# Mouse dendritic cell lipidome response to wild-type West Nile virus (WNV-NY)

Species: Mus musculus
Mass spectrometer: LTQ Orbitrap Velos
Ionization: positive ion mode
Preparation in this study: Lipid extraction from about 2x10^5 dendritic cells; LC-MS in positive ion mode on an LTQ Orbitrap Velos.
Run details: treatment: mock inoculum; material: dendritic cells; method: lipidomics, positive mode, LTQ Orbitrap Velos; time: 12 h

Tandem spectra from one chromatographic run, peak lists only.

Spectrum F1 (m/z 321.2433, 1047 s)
m/z: 156.181,233.145,235.184,261.190,265.075,275.205,277.202,289.314,303.205,304.249
relative abundance: 42,100,12,8,24,7,7,16,45,17

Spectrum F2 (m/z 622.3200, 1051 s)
m/z: 147.118,189.165,239.049,245.000,295.113,321.032,377.095,433.158,434.160,622.319
relative abundance: 3,1,1,2,2,1,3,22,12,100

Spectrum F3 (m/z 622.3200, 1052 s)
m/z: 271.164,272.192,335.163,336.159,433.136,434.127,509.246,510.217,565.258,566.253
relative abundance: 7,10,11,13,17,9,13,40,22,100

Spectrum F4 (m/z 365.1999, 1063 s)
m/z: 223.157,263.181,293.257,305.243,309.142,319.298,329.277,333.194,347.271,348.314
relative abundance: 9,9,25,16,8,15,9,23,100,19

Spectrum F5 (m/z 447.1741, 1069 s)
m/z: 176.957,215.065,241.112,258.949,271.158,279.030,335.044,361.065,391.106,417.113
relative abundance: 29,13,28,10,16,14,60,28,100,49

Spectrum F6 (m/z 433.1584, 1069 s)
m/z: 215.054,222.987,244.964,279.063,320.991,322.903,335.154,377.067,415.299,433.153
relative abundance: 13,9,14,34,43,4,8,100,7,36

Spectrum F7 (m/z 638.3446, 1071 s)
m/z: 252.084,337.026,338.029,393.090,394.093,470.124,525.186,526.189,581.250,582.251
relative abundance: 7,32,20,30,29,7,20,54,17,100

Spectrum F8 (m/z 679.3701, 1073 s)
m/z: 495.521,595.011,597.335,603.622,619.520,623.254,652.921,661.802,662.714,671.249
relative abundance: 55,36,36,25,44,42,28,100,86,27

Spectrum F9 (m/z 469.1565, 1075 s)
m/z: 235.121,375.203,383.196,397.260,423.383,439.167,450.314,451.387,452.387,460.768
relative abundance: 10,9,38,11,10,88,5,64,100,5

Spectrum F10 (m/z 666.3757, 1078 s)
m/z: 223.054,271.208,279.117,335.180,433.159,453.126,509.190,565.254,621.316
relative abundance: 3,7,9,12,5,6,38,16,100

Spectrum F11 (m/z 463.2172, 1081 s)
m/z: 147.118,177.034,275.011,351.042,369.167,377.094,407.106
relative abundance: 7,3,52,25,12,3,100

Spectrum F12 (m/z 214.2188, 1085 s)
m/z: 130.167,144.169,158.097,161.082,178.170,179.169,182.184,186.112,196.159,197.181
relative abundance: 8,7,65,11,9,15,21,10,100,32

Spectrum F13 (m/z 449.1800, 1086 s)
m/z: 176.960,280.064,336.068,337.045,362.079,391.139,392.125,393.084,418.112,419.148
relative abundance: 36,18,26,26,31,24,98,100,67,30

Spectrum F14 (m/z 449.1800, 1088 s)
m/z: 177.015,336.068,337.211,362.114,391.193,392.127,393.132,418.173,419.173,431.360
relative abundance: 30,25,19,30,18,84,100,59,24,19

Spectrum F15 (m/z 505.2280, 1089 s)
m/z: 298.052,419.819,432.232,445.372,447.221,449.196,487.346,488.406,489.140,496.999
relative abundance: 9,9,10,12,11,30,48,100,43,11

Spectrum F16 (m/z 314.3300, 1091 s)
m/z: 142.074,143.099,172.106,173.098,242.104,268.185,296.219,297.203
relative abundance: 100,60,80,67,5,4,14,11

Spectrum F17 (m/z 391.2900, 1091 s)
m/z: 117.011,149.025,177.033,223.054,241.065,279.117,297.128,335.048,361.100,391.286
relative abundance: 10,43,11,100,10,27,16,75,38,63

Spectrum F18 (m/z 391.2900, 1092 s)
m/z: 113.090,148.967,167.045,223.054,261.125,279.081,335.038,335.986,361.097,373.237
relative abundance: 15,29,9,10,9,47,100,8,21,40

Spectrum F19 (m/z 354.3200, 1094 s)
m/z: 103.035,175.161,266.949,280.304,309.228,318.275,319.307,322.310,336.199,337.253
relative abundance: 77,45,41,20,16,16,20,15,100,50

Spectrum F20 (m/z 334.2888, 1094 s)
m/z: 223.054,231.051,240.271,241.061,246.242,299.236,305.038,313.231,316.265,317.249
relative abundance: 40,18,17,22,17,23,25,17,37,100

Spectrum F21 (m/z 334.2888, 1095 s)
m/z: 193.157,260.237,280.330,289.346,298.359,299.183,305.157,306.341,316.360,317.249
relative abundance: 10,14,60,13,14,19,10,11,100,62

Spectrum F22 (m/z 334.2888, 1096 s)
m/z: 223.107,275.168,278.174,279.087,280.319,289.292,298.345,299.222,316.280,317.233
relative abundance: 22,15,18,20,61,11,25,11,100,76

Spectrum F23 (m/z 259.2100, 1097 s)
m/z: 145.069,157.124,159.099,161.164,171.111,173.198,185.188,199.175,213.212,241.196
relative abundance: 17,4,24,5,4,7,10,5,4,100

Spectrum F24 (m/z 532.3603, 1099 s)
m/z: 319.112,375.176,431.238,487.302
relative abundance: 4,100,80,25

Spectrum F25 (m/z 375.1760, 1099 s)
m/z: 263.050,264.053,319.113,320.117,375.176
relative abundance: 46,4,100,13,73

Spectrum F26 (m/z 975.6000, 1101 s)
m/z: 319.116,375.207,376.180,377.221,431.258,432.278,433.252,487.291,488.322,489.329
relative abundance: 14,47,52,20,34,59,19,65,100,57

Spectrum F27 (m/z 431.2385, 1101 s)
m/z: 263.049,319.112,375.175
relative abundance: 35,100,82

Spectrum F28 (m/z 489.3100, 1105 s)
m/z: 263.042,319.109,320.116,321.119,375.170,376.179,377.182,430.218,432.236,433.244
relative abundance: 3,3,12,11,17,60,100,5,12,23

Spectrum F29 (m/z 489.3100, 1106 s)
m/z: 376.204,377.168,432.248,433.238
relative abundance: 7,10,28,100

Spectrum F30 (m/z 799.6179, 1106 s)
m/z: 277.261,312.344,313.353,431.247,487.485,488.454,712.451,743.021,782.242,787.316
relative abundance: 7,53,100,10,17,27,4,17,18,4

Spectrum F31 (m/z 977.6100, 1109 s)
m/z: 375.169,376.166,377.186,432.220,433.235,487.244,488.289,489.311,490.291,491.417
relative abundance: 26,50,55,41,52,29,83,100,88,27

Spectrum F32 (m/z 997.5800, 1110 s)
m/z: 509.315,510.307,511.323
relative abundance: 56,100,55

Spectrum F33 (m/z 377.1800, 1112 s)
m/z: 263.049,264.053,265.055,319.111,320.116,321.118,377.182
relative abundance: 10,32,37,3,45,100,70

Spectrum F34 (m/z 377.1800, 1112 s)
m/z: 319.146,320.114,321.095
relative abundance: 22,100,35

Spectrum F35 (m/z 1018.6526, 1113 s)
m/z: 531.347,532.256,711.479,801.452,819.438,911.479,929.552,962.787,963.597,1001.555
relative abundance: 98,100,5,4,6,4,5,7,4,83

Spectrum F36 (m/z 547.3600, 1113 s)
m/z: 102.102,131.028,244.790,274.241,295.750,319.096,375.166,376.165,431.232,526.163
relative abundance: 20,19,20,20,23,26,100,35,45,21

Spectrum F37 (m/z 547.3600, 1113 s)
m/z: 432.351,487.298,488.343,491.248,529.458,530.293
relative abundance: 4,100,23,4,3,4

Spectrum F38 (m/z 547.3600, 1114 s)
m/z: 487.294,488.361,505.276,529.326
relative abundance: 100,26,3,5

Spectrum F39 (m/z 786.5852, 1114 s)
m/z: 184.075,227.202,247.244,265.255,282.282,292.722,375.176,431.240,487.299,731.230
relative abundance: 23,17,8,13,100,4,87,38,7,5

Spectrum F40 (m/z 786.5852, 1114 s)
m/z: 247.175,265.298,282.211,300.186,487.282,768.569,769.474
relative abundance: 4,7,100,51,12,7,5

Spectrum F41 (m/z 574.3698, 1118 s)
m/z: 152.058,157.837,178.798,290.325,375.175,431.238,432.236,487.302,495.591,539.595
relative abundance: 5,3,4,4,100,97,3,29,4,3

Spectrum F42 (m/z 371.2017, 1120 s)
m/z: 83.057,101.045,158.968,165.011,210.989,215.036,315.128
relative abundance: 7,4,45,7,6,100,6

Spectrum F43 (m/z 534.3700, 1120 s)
m/z: 320.113,375.169,376.179,377.182,432.242,433.245,437.499,488.305,489.308,534.366
relative abundance: 4,15,67,70,56,100,3,9,53,14

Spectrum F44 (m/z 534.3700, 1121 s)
m/z: 431.230,432.235,433.235,487.404,488.327,489.290
relative abundance: 6,21,11,12,100,60

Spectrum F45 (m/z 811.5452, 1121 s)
m/z: 184.075,319.112,375.176,431.238
relative abundance: 3,19,100,17

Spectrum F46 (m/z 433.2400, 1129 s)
m/z: 245.043,279.073,320.954,376.175,377.162,433.241
relative abundance: 6,11,18,29,100,11

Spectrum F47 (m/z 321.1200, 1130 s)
m/z: 263.049,264.053,265.055,321.118
relative abundance: 4,37,100,42

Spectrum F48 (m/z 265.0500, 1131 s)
m/z: 156.090,165.072,166.075,167.078,182.070,183.083,184.086,185.089,194.081,246.042
relative abundance: 7,13,57,15,9,18,100,26,14,12

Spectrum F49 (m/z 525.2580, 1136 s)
m/z: 391.461,453.417,463.449,469.242,488.127,493.306,506.386,507.313,508.551,516.694
relative abundance: 7,11,10,100,7,7,10,46,13,31

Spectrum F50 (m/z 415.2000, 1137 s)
m/z: 177.068,269.986,327.277,340.886,343.349,345.185,359.265,387.374,397.296,398.468
relative abundance: 21,9,11,8,15,9,100,16,76,8

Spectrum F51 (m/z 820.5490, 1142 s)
m/z: 245.229,263.239,280.266,319.112,375.175,431.238,487.301
relative abundance: 4,8,14,5,100,57,13

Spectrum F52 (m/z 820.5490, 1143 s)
m/z: 245.173,263.216,280.253,316.225,333.358,334.252,375.176,431.242,487.305
relative abundance: 10,11,40,10,4,100,15,30,94

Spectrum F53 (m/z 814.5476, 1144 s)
m/z: 184.083,328.377,488.428,489.415,490.384,629.616,762.109,771.500,796.624,797.653
relative abundance: 100,24,63,37,40,50,21,20,48,20

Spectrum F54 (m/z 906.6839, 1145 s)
m/z: 233.112,291.181,349.239,407.326,465.435,523.483,541.481,581.562,639.484,889.627
relative abundance: 15,14,10,11,8,5,4,6,4,100

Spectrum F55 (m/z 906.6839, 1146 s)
m/z: 233.089,291.228,349.170,407.307,465.287,523.343,541.505,581.514,639.604,889.643
relative abundance: 19,14,13,11,12,9,4,6,4,100

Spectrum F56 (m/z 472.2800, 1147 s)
m/z: 398.330,399.431,400.359,409.433,415.298,416.184,426.368,454.364,455.302,463.045
relative abundance: 18,6,8,5,30,100,43,30,29,9

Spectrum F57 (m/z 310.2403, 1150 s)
m/z: 181.027,237.033,256.231,275.290,278.163,292.215,293.200
relative abundance: 42,100,5,3,5,24,38

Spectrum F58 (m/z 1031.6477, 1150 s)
m/z: 328.902,344.961,375.161,415.179,520.860,661.651,854.052,919.392,961.402,975.451
relative abundance: 6,6,11,6,6,6,7,33,5,100

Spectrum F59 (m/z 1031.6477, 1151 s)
m/z: 919.446,975.447,976.571,1014.808
relative abundance: 12,100,18,4

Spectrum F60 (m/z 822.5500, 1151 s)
m/z: 263.239,280.266,319.113,375.175,376.179,377.181,431.237,432.243,433.246,487.301
relative abundance: 8,14,7,100,15,12,54,9,6,13
